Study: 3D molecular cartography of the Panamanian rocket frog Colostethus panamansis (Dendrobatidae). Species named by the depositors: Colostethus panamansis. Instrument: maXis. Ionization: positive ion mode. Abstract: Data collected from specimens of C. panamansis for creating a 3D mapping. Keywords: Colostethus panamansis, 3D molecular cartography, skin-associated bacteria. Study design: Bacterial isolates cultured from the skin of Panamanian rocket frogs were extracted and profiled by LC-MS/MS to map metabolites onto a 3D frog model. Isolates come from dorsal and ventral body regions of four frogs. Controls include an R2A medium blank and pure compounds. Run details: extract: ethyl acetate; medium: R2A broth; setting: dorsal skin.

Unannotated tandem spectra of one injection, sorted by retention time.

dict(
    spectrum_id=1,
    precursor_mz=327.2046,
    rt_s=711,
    mz=np.array([185.071, 325.212, 149.133, 298.173, 280.150, 228.068, 105.071, 180.100, 137.098, 112.076]),
    intensity=np.array([100, 74, 59, 50, 48, 48, 44, 44, 43, 40])
)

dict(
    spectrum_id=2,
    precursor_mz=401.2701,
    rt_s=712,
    mz=np.array([399.307, 133.060, 116.033, 251.234, 366.263, 268.265, 121.101, 109.101, 135.118, 163.149]),
    intensity=np.array([100, 33, 8, 7, 6, 6, 4, 4, 4, 3])
)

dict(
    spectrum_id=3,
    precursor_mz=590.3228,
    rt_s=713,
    mz=np.array([587.547, 530.342, 310.307, 588.550, 234.149, 280.153, 418.219, 531.351, 262.143, 244.136]),
    intensity=np.array([100, 85, 42, 40, 38, 35, 24, 21, 18, 17])
)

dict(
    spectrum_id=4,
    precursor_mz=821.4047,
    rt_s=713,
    mz=np.array([423.281, 445.264, 424.286, 406.250, 504.323, 115.073, 497.296, 554.017, 423.198, 446.262]),
    intensity=np.array([100, 17, 15, 9, 6, 6, 6, 5, 4, 4])
)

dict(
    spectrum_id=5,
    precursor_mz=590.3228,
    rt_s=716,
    mz=np.array([587.550, 530.347, 588.550, 310.310, 280.152, 262.143, 531.346, 418.220, 234.147, 588.349]),
    intensity=np.array([100, 62, 49, 40, 33, 23, 20, 18, 13, 13])
)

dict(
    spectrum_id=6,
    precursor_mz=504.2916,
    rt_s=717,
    mz=np.array([444.306, 392.204, 236.128, 332.181, 254.140, 445.314, 190.121, 249.109, 197.078, 163.113]),
    intensity=np.array([100, 63, 60, 53, 48, 33, 27, 24, 18, 17])
)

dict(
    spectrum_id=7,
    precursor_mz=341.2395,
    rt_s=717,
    mz=np.array([339.224, 209.080, 282.165, 294.165, 194.023, 183.065, 189.141, 219.135, 176.041, 163.109]),
    intensity=np.array([100, 84, 75, 60, 54, 50, 50, 46, 45, 42])
)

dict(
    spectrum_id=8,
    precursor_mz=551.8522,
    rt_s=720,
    mz=np.array([355.069, 223.063, 299.061, 225.042, 285.008, 356.069, 371.102, 373.076, 447.289, 303.021]),
    intensity=np.array([100, 55, 42, 31, 25, 25, 23, 10, 10, 10])
)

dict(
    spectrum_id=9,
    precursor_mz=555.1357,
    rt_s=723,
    mz=np.array([299.060, 223.063, 355.070, 225.042, 285.009, 300.062, 357.066, 356.069, 281.050, 227.037]),
    intensity=np.array([100, 90, 85, 83, 45, 26, 25, 22, 21, 17])
)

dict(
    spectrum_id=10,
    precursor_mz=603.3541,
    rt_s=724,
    mz=np.array([543.376, 544.376, 521.399, 431.251, 223.150, 522.405, 437.337, 601.438, 325.218, 491.269]),
    intensity=np.array([100, 33, 32, 26, 22, 18, 14, 14, 13, 11])
)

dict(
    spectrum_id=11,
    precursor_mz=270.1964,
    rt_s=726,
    mz=np.array([225.160, 168.101, 167.117, 140.106, 207.150, 226.164, 226.140, 126.091, 169.088, 98.063]),
    intensity=np.array([100, 30, 18, 17, 15, 13, 11, 11, 10, 7])
)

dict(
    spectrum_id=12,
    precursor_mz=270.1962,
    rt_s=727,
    mz=np.array([225.159, 168.101, 167.117, 226.157, 226.142, 140.105, 207.149, 98.062, 126.093, 141.110]),
    intensity=np.array([100, 48, 19, 16, 15, 14, 13, 8, 6, 6])
)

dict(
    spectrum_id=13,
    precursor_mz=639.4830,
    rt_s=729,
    mz=np.array([131.081, 381.311, 382.313, 399.322, 363.303, 132.084, 636.403, 400.322, 637.417, 157.060]),
    intensity=np.array([100, 71, 21, 20, 13, 7, 6, 5, 5, 4])
)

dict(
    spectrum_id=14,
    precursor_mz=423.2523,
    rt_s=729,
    mz=np.array([155.040, 406.257, 171.013, 421.231, 378.240, 309.251, 138.013, 223.096, 123.038, 184.032]),
    intensity=np.array([100, 65, 41, 32, 26, 23, 22, 22, 20, 19])
)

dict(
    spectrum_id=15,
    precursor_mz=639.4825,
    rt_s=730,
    mz=np.array([131.081, 381.309, 399.322, 382.313, 363.301, 157.061, 400.323, 132.083, 364.296, 577.378]),
    intensity=np.array([100, 62, 14, 14, 12, 6, 4, 3, 3, 3])
)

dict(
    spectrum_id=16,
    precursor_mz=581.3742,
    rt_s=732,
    mz=np.array([447.292, 117.091, 233.173, 505.339, 389.247, 175.132, 521.393, 409.265, 325.209, 313.203]),
    intensity=np.array([100, 90, 72, 71, 66, 64, 54, 44, 43, 41])
)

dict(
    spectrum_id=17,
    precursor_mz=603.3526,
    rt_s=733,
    mz=np.array([543.377, 544.378, 409.273, 521.403, 325.209, 223.099, 491.273, 601.508, 307.265, 269.153]),
    intensity=np.array([100, 68, 61, 40, 37, 23, 21, 19, 19, 19])
)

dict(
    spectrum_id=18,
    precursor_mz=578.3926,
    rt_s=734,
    mz=np.array([389.249, 505.333, 447.289, 117.090, 331.209, 175.132, 233.172, 563.379, 108.087, 157.126]),
    intensity=np.array([100, 85, 81, 62, 47, 41, 35, 34, 32, 25])
)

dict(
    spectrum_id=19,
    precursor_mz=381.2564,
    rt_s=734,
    mz=np.array([291.168, 336.224, 234.113, 225.161, 337.230, 112.078, 180.098, 206.126, 126.091, 179.091]),
    intensity=np.array([100, 98, 93, 35, 33, 32, 22, 21, 20, 17])
)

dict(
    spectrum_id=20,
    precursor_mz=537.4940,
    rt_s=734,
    mz=np.array([282.279, 283.280, 281.293, 299.303, 425.213, 477.321, 300.307]),
    intensity=np.array([100, 17, 15, 11, 5, 4, 3])
)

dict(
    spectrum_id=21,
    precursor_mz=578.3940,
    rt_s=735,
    mz=np.array([175.133, 447.292, 389.249, 117.090, 505.338, 291.216, 313.197, 233.173, 563.377, 331.211]),
    intensity=np.array([100, 79, 72, 63, 47, 45, 33, 32, 29, 23])
)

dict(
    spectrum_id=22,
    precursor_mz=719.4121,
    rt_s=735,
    mz=np.array([661.513, 662.515, 658.424, 403.294, 297.131, 659.428, 334.169, 663.520, 237.113, 717.447]),
    intensity=np.array([100, 33, 24, 17, 13, 11, 10, 7, 7, 5])
)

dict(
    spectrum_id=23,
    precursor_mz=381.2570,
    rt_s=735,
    mz=np.array([336.229, 291.169, 234.112, 126.090, 292.168, 337.238, 178.086, 379.279, 315.210, 379.190]),
    intensity=np.array([100, 72, 30, 24, 23, 22, 14, 13, 12, 12])
)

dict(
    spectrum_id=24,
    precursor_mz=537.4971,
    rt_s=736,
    mz=np.array([282.278, 299.305, 283.281, 281.293, 213.075, 149.060, 254.248, 310.313, 425.217, 535.331]),
    intensity=np.array([100, 18, 16, 14, 5, 4, 4, 3, 3, 3])
)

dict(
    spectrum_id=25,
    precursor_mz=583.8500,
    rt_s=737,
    mz=np.array([371.226, 133.086, 389.247, 447.295, 505.339, 563.373, 448.298, 282.280, 313.194, 175.130]),
    intensity=np.array([100, 89, 64, 58, 51, 48, 41, 40, 36, 35])
)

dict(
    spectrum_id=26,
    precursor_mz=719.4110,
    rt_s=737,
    mz=np.array([661.510, 662.514, 403.292, 663.513, 658.424, 237.108, 717.463, 297.134, 334.163, 404.295]),
    intensity=np.array([100, 34, 20, 12, 9, 8, 8, 6, 6, 5])
)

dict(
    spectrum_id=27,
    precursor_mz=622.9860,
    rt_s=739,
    mz=np.array([540.007, 477.989, 558.017, 475.996, 455.989, 393.968, 413.975, 351.955, 115.087, 621.415]),
    intensity=np.array([100, 42, 25, 25, 23, 19, 15, 14, 13, 12])
)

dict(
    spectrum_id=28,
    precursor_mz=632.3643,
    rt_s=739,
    mz=np.array([211.095, 572.390, 308.148, 630.395, 573.398, 460.267, 290.140, 629.412, 209.082, 309.148]),
    intensity=np.array([100, 87, 38, 30, 30, 23, 21, 20, 19, 18])
)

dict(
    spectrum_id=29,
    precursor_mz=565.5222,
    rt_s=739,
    mz=np.array([310.311, 282.277, 311.317, 327.336, 299.304, 309.323, 281.293, 283.279, 445.263, 328.333]),
    intensity=np.array([100, 92, 28, 27, 25, 18, 15, 10, 7, 6])
)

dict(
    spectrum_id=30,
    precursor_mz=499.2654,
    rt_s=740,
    mz=np.array([496.575, 227.021, 211.033, 255.124, 162.130, 137.057, 311.143, 195.100, 497.274, 210.075]),
    intensity=np.array([100, 55, 47, 40, 39, 37, 36, 34, 30, 30])
)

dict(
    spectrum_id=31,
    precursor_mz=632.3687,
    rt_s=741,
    mz=np.array([630.396, 572.397, 308.149, 211.096, 460.273, 209.078, 573.400, 357.067, 520.287, 244.131]),
    intensity=np.array([100, 94, 83, 78, 59, 52, 49, 43, 39, 35])
)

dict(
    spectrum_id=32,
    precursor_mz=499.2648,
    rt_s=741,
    mz=np.array([227.024, 496.579, 497.292, 133.085, 151.073, 413.173, 155.112, 177.086, 283.181, 313.151]),
    intensity=np.array([100, 93, 60, 59, 52, 48, 46, 44, 41, 39])
)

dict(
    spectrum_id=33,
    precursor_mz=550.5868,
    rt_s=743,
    mz=np.array([185.079, 298.344, 305.137, 282.280, 375.261, 548.358, 216.141, 296.293, 193.017, 439.239]),
    intensity=np.array([100, 89, 70, 39, 38, 38, 37, 34, 33, 32])
)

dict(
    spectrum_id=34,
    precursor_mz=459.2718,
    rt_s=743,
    mz=np.array([457.347, 431.243, 219.033, 187.045, 155.072, 387.188, 177.031, 432.247, 343.223, 197.125]),
    intensity=np.array([100, 16, 13, 13, 8, 7, 7, 6, 6, 6])
)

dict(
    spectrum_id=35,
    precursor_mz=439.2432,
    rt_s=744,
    mz=np.array([352.243, 353.251, 193.083, 377.277, 421.276, 312.173, 403.286, 128.032, 381.290, 142.121]),
    intensity=np.array([100, 48, 42, 41, 36, 29, 29, 26, 25, 23])
)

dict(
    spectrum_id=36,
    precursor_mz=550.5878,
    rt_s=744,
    mz=np.array([185.081, 439.228, 298.341, 217.121, 491.328, 276.159, 193.009, 305.143, 225.124, 547.374]),
    intensity=np.array([100, 49, 39, 27, 24, 19, 18, 16, 14, 13])
)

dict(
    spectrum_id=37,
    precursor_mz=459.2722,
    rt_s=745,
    mz=np.array([457.348, 431.247, 159.011, 219.036, 432.254, 343.220, 95.071, 219.013, 187.046, 255.117]),
    intensity=np.array([100, 12, 9, 6, 5, 4, 3, 3, 3, 3])
)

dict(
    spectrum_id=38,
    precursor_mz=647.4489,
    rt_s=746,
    mz=np.array([389.276, 590.405, 396.273, 390.277, 568.416, 645.447, 591.404, 456.291, 284.150, 434.291]),
    intensity=np.array([100, 49, 33, 31, 24, 17, 14, 13, 13, 9])
)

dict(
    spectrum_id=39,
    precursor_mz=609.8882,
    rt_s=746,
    mz=np.array([389.252, 233.171, 447.291, 505.336, 117.090, 355.067, 175.131, 563.376, 356.073, 313.195]),
    intensity=np.array([100, 80, 77, 76, 70, 70, 67, 57, 52, 51])
)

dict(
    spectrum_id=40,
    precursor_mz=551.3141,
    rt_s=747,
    mz=np.array([185.080, 167.070, 276.160, 549.336, 139.075, 439.229, 491.332, 378.228, 217.122, 379.210]),
    intensity=np.array([100, 49, 47, 44, 38, 38, 37, 36, 32, 31])
)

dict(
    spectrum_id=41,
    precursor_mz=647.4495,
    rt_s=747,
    mz=np.array([389.276, 586.407, 590.403, 234.154, 390.282, 587.552, 534.302, 474.278, 587.413, 292.154]),
    intensity=np.array([100, 20, 14, 12, 12, 10, 10, 10, 9, 9])
)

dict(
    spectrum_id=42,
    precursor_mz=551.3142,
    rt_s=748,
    mz=np.array([185.081, 549.343, 276.159, 167.068, 491.336, 437.214, 258.147, 183.062, 439.232, 378.227]),
    intensity=np.array([100, 55, 45, 44, 41, 32, 32, 32, 30, 24])
)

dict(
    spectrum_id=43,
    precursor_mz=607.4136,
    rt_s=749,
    mz=np.array([389.252, 175.133, 233.172, 447.291, 505.338, 563.380, 117.094, 115.076, 313.195, 371.246]),
    intensity=np.array([100, 81, 61, 51, 47, 43, 30, 27, 26, 25])
)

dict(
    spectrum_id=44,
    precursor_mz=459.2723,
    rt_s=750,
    mz=np.array([457.348, 177.023, 431.243, 150.015, 175.047, 345.159]),
    intensity=np.array([100, 7, 7, 4, 4, 4])
)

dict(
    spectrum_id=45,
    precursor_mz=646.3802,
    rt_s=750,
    mz=np.array([389.277, 586.404, 262.143, 280.151, 234.147, 587.414, 390.284, 646.373, 534.298, 587.546]),
    intensity=np.array([100, 51, 43, 41, 38, 19, 18, 16, 15, 14])
)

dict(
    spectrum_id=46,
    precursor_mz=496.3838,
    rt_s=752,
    mz=np.array([494.564, 451.266, 179.068, 227.019, 399.302, 151.145, 181.079, 400.277, 258.080, 267.137]),
    intensity=np.array([100, 12, 12, 10, 8, 7, 7, 7, 6, 6])
)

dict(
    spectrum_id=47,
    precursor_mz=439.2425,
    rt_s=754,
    mz=np.array([352.248, 403.261, 325.166, 323.149, 396.245, 152.156, 381.290, 225.075, 421.268, 393.279]),
    intensity=np.array([100, 43, 38, 35, 32, 25, 25, 24, 22, 22])
)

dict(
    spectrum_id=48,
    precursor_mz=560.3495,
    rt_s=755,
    mz=np.array([236.129, 448.268, 558.380, 500.374, 446.251, 388.243, 336.148, 181.119, 501.376, 197.081]),
    intensity=np.array([100, 100, 77, 75, 69, 68, 61, 55, 55, 51])
)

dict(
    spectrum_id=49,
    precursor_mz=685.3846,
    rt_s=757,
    mz=np.array([287.194, 358.241, 478.257, 496.271, 393.310, 137.061, 609.406, 667.497, 553.301, 295.152]),
    intensity=np.array([100, 84, 60, 58, 53, 43, 42, 41, 39, 39])
)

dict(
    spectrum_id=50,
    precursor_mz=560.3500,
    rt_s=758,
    mz=np.array([500.370, 388.243, 254.138, 448.267, 236.128, 501.372, 208.134, 389.247, 190.123, 449.272]),
    intensity=np.array([100, 81, 70, 60, 44, 38, 30, 27, 24, 19])
)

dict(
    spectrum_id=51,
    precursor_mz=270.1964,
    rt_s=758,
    mz=np.array([225.160, 168.102, 207.148, 167.115, 226.144, 98.060, 140.107, 179.117, 169.091, 126.095]),
    intensity=np.array([100, 53, 29, 21, 20, 19, 17, 15, 13, 6])
)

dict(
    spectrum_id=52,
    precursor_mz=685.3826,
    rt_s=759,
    mz=np.array([665.454, 425.270, 683.267, 496.284, 209.115, 553.319, 551.342, 610.401, 552.345, 440.215]),
    intensity=np.array([100, 99, 95, 90, 90, 87, 77, 77, 75, 73])
)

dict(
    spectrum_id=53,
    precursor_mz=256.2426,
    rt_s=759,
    mz=np.array([212.127, 155.071, 210.116, 182.078, 211.150, 198.140, 211.117, 158.153, 213.129, 191.140]),
    intensity=np.array([100, 42, 39, 26, 23, 22, 19, 16, 16, 15])
)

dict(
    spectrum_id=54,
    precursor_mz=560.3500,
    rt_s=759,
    mz=np.array([500.370, 448.263, 388.244, 254.137, 236.129, 501.373, 558.378, 190.125, 276.124, 208.133]),
    intensity=np.array([100, 95, 71, 44, 40, 30, 25, 20, 20, 19])
)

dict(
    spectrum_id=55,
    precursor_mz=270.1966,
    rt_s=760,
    mz=np.array([225.161, 168.102, 207.147, 226.162, 140.107, 98.059, 179.115, 167.116, 208.149, 169.086]),
    intensity=np.array([100, 41, 20, 15, 12, 10, 10, 10, 8, 8])
)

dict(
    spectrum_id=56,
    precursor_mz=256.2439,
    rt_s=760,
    mz=np.array([212.132, 210.111, 155.075, 154.090, 139.088, 154.117, 98.068, 116.106, 190.123, 186.184]),
    intensity=np.array([100, 80, 64, 51, 36, 35, 34, 27, 26, 25])
)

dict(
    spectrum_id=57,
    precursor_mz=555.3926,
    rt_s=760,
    mz=np.array([236.127, 254.137, 190.122, 391.281, 208.134, 237.128, 163.111, 209.115, 162.127, 218.117]),
    intensity=np.array([100, 75, 35, 29, 26, 17, 14, 13, 13, 11])
)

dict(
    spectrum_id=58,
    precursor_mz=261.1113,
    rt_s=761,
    mz=np.array([180.104, 210.117, 189.110, 122.062, 191.136, 174.102, 119.008, 148.106, 179.130, 179.104]),
    intensity=np.array([100, 78, 76, 66, 64, 63, 59, 59, 56, 55])
)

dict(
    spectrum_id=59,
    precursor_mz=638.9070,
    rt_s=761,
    mz=np.array([381.308, 117.090, 175.134, 233.176, 447.295, 131.081, 389.250, 505.338, 477.316, 335.197]),
    intensity=np.array([100, 86, 57, 50, 40, 37, 33, 32, 30, 28])
)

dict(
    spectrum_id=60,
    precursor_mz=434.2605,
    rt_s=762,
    mz=np.array([179.038, 358.242, 326.271, 196.060, 280.262, 182.129, 309.279, 313.273, 132.048, 378.339]),
    intensity=np.array([100, 28, 21, 20, 19, 14, 14, 13, 11, 11])
)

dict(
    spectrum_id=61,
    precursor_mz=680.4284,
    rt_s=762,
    mz=np.array([551.326, 495.266, 607.391, 663.452, 439.206, 552.330, 496.268, 608.395, 677.419, 664.481]),
    intensity=np.array([100, 89, 60, 28, 24, 22, 21, 20, 11, 11])
)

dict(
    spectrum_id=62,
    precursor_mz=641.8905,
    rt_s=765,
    mz=np.array([389.248, 381.311, 447.291, 175.131, 505.340, 131.081, 563.370, 186.120, 117.092, 313.194]),
    intensity=np.array([100, 87, 74, 70, 63, 49, 45, 41, 41, 38])
)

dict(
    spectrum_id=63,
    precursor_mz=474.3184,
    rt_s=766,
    mz=np.array([362.229, 155.071, 471.370, 171.069, 362.161, 99.084, 370.239, 123.042, 109.107, 237.140]),
    intensity=np.array([100, 93, 49, 43, 36, 32, 31, 28, 28, 26])
)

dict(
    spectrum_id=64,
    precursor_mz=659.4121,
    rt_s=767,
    mz=np.array([599.440, 353.203, 381.309, 577.458, 465.328, 269.147, 223.146, 131.079, 600.443, 657.442]),
    intensity=np.array([100, 77, 68, 59, 57, 53, 45, 43, 33, 26])
)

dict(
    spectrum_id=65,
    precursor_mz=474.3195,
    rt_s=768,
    mz=np.array([362.231, 153.054, 155.071, 127.074, 472.362, 472.325, 363.232, 111.083, 417.289, 360.217]),
    intensity=np.array([100, 53, 43, 38, 32, 27, 25, 24, 22, 22])
)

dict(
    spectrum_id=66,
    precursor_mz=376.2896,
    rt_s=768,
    mz=np.array([113.074, 163.079, 109.061, 227.179, 193.086, 120.007, 149.134, 157.102, 97.065, 317.209]),
    intensity=np.array([100, 80, 75, 73, 67, 64, 64, 63, 61, 56])
)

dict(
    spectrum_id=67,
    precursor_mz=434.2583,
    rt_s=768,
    mz=np.array([179.035, 326.274, 120.010, 358.240, 122.023, 223.096, 124.080, 111.120, 327.272, 102.987]),
    intensity=np.array([100, 37, 21, 20, 13, 12, 12, 11, 11, 10])
)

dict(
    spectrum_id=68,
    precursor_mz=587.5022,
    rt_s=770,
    mz=np.array([177.087, 585.504, 309.195, 585.465, 193.086, 102.056, 525.406, 304.147, 176.071, 163.072]),
    intensity=np.array([100, 60, 51, 48, 39, 32, 31, 31, 31, 30])
)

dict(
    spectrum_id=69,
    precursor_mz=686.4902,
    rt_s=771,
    mz=np.array([287.196, 459.273, 133.084, 631.501, 115.087, 299.294, 478.255, 237.110, 373.276, 383.166]),
    intensity=np.array([100, 95, 81, 80, 61, 58, 57, 54, 54, 54])
)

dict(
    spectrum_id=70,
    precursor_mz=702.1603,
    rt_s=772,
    mz=np.array([355.069, 359.028, 299.059, 223.062, 356.070, 429.087, 225.043, 371.100, 285.009, 361.028]),
    intensity=np.array([100, 48, 45, 36, 30, 26, 25, 22, 22, 16])
)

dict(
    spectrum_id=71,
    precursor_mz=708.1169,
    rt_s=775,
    mz=np.array([357.067, 358.067, 356.070, 361.027, 355.067, 359.029, 301.059, 359.066, 287.006, 225.064]),
    intensity=np.array([100, 71, 61, 61, 52, 50, 46, 44, 42, 40])
)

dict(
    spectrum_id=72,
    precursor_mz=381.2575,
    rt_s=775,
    mz=np.array([291.169, 336.226, 234.114, 263.134, 279.163, 126.092, 128.102, 237.113, 265.154, 225.156]),
    intensity=np.array([100, 98, 91, 25, 24, 22, 22, 22, 22, 22])
)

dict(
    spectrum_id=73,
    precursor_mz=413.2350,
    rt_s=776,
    mz=np.array([301.140, 189.013, 302.147, 252.120, 154.134, 368.270, 355.128, 295.117, 411.294, 113.062]),
    intensity=np.array([100, 28, 15, 6, 6, 4, 4, 4, 4, 4])
)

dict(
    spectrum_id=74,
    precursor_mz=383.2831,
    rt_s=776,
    mz=np.array([291.168, 336.226, 381.284, 279.166, 180.100, 234.110, 126.103, 293.178, 193.087, 206.118]),
    intensity=np.array([100, 99, 74, 37, 28, 24, 21, 21, 21, 20])
)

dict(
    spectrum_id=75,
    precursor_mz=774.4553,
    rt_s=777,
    mz=np.array([270.241, 714.493, 334.164, 355.072, 299.059, 288.255, 271.252, 385.177, 359.028, 383.314]),
    intensity=np.array([100, 58, 51, 50, 45, 38, 38, 32, 30, 26])
)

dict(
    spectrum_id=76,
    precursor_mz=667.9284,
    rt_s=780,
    mz=np.array([447.293, 117.092, 563.367, 389.253, 175.135, 233.174, 115.075, 612.455, 137.108, 505.330]),
    intensity=np.array([100, 99, 71, 67, 61, 60, 54, 54, 51, 47])
)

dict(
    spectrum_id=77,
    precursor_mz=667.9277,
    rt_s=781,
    mz=np.array([117.090, 175.133, 447.289, 389.249, 505.339, 186.123, 563.375, 233.172, 621.422, 157.124]),
    intensity=np.array([100, 81, 66, 65, 62, 57, 46, 44, 33, 29])
)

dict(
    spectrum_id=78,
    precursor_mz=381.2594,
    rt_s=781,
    mz=np.array([291.168, 336.224, 234.111, 206.113, 235.126, 322.211, 323.144, 126.096, 337.237, 335.198]),
    intensity=np.array([100, 96, 25, 24, 24, 22, 22, 20, 19, 19])
)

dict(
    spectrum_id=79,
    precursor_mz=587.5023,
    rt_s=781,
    mz=np.array([183.071, 585.497, 147.050, 311.105, 475.297, 530.429, 541.376, 291.110, 213.078, 327.277]),
    intensity=np.array([100, 85, 84, 67, 65, 63, 61, 59, 59, 58])
)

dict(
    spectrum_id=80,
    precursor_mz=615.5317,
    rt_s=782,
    mz=np.array([613.460, 612.461, 613.565, 370.235, 613.421, 371.235, 225.067, 165.173, 446.273, 373.279]),
    intensity=np.array([100, 94, 81, 69, 56, 48, 37, 35, 33, 32])
)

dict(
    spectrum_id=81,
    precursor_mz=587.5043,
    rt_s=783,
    mz=np.array([213.072, 149.061, 348.250, 585.435, 326.261, 293.133, 269.130, 389.133, 214.084, 585.558]),
    intensity=np.array([100, 90, 78, 50, 37, 36, 35, 34, 31, 30])
)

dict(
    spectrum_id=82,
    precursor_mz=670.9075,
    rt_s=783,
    mz=np.array([612.461, 447.292, 175.132, 505.335, 233.174, 389.248, 117.090, 186.122, 409.299, 390.256]),
    intensity=np.array([100, 82, 76, 74, 72, 69, 45, 44, 40, 40])
)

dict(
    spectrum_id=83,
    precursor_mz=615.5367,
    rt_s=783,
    mz=np.array([612.457, 613.459, 370.229, 123.079, 371.233, 309.164, 381.285, 237.105, 612.576, 371.203]),
    intensity=np.array([100, 76, 35, 21, 18, 18, 18, 17, 17, 17])
)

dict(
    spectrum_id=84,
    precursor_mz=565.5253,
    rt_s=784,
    mz=np.array([310.312, 282.279, 311.312, 327.335, 299.306, 281.296, 309.329, 300.308, 326.269, 283.294]),
    intensity=np.array([100, 73, 27, 21, 19, 17, 16, 14, 8, 8])
)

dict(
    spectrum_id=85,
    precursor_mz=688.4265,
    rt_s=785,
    mz=np.array([685.438, 686.451, 628.452, 629.460, 516.323, 308.149, 225.045, 244.129, 387.213, 223.059]),
    intensity=np.array([100, 74, 34, 23, 22, 21, 15, 13, 10, 10])
)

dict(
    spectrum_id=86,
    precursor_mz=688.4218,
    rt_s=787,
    mz=np.array([686.445, 685.434, 628.454, 516.328, 308.148, 576.353, 249.102, 251.090, 262.149, 630.454]),
    intensity=np.array([100, 85, 42, 33, 23, 18, 17, 14, 13, 13])
)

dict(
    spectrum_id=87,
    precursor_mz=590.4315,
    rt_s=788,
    mz=np.array([587.547, 588.548, 310.307, 213.074, 348.251, 533.382, 214.076, 309.328, 327.335, 251.129]),
    intensity=np.array([100, 46, 36, 29, 15, 8, 5, 5, 5, 4])
)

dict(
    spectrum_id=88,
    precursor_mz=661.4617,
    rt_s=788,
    mz=np.array([403.289, 404.297, 659.458, 153.065, 495.257, 403.250, 439.201, 233.174, 381.300, 447.297]),
    intensity=np.array([100, 29, 14, 11, 11, 9, 7, 7, 6, 6])
)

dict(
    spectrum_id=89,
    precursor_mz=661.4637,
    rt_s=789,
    mz=np.array([403.292, 404.296, 659.446, 389.246, 421.305, 495.262, 403.352, 445.267, 329.158, 153.061]),
    intensity=np.array([100, 25, 5, 4, 4, 4, 4, 3, 3, 3])
)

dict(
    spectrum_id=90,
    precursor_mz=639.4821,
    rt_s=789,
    mz=np.array([131.081, 381.310, 399.315, 382.315, 363.300, 132.084, 310.326, 327.350, 251.242, 339.295]),
    intensity=np.array([100, 80, 28, 26, 14, 9, 8, 6, 4, 4])
)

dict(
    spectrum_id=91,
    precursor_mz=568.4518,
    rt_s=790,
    mz=np.array([310.308, 282.278, 311.313, 326.268, 327.339, 283.285, 309.322, 299.306, 251.238, 233.233]),
    intensity=np.array([100, 61, 32, 29, 27, 22, 22, 18, 16, 14])
)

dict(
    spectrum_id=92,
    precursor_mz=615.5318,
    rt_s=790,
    mz=np.array([613.459, 370.235, 612.459, 371.229, 181.090, 157.122, 180.086, 613.563, 229.065, 372.242]),
    intensity=np.array([100, 52, 51, 19, 13, 11, 11, 10, 9, 9])
)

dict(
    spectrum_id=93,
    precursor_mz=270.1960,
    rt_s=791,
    mz=np.array([225.159, 168.102, 226.143, 207.147, 167.118, 208.154, 98.059, 140.108, 224.125, 169.106]),
    intensity=np.array([100, 49, 31, 30, 23, 9, 9, 8, 7, 6])
)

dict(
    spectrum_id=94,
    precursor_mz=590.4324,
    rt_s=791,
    mz=np.array([587.548, 588.552, 310.309, 327.339, 348.251, 309.322, 588.501, 179.065, 165.059, 531.359]),
    intensity=np.array([100, 66, 37, 13, 13, 11, 8, 7, 7, 6])
)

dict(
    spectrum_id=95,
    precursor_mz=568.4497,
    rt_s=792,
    mz=np.array([310.311, 282.276, 283.278, 311.312, 327.267, 233.227, 326.275, 309.323, 566.509, 299.310]),
    intensity=np.array([100, 89, 29, 21, 17, 16, 16, 16, 12, 11])
)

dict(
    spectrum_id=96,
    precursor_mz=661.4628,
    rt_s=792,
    mz=np.array([403.292, 404.296, 405.296, 421.306]),
    intensity=np.array([100, 16, 5, 3])
)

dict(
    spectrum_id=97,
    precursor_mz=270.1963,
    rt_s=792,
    mz=np.array([225.159, 168.101, 207.151, 140.106, 226.158, 167.116, 126.090, 225.125, 169.102, 98.063]),
    intensity=np.array([100, 32, 19, 18, 17, 10, 8, 4, 3, 3])
)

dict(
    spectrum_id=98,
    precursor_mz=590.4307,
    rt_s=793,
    mz=np.array([587.547, 588.551, 310.308, 348.252, 327.335, 366.267, 489.428, 151.109, 531.354, 309.324]),
    intensity=np.array([100, 47, 25, 24, 9, 4, 4, 4, 4, 3])
)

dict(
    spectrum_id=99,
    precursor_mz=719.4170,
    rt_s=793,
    mz=np.array([661.512, 662.516, 403.290, 663.518]),
    intensity=np.array([100, 34, 16, 9])
)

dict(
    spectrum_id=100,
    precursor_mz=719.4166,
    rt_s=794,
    mz=np.array([661.513, 662.516, 403.292, 663.522, 404.294]),
    intensity=np.array([100, 38, 15, 7, 3])
)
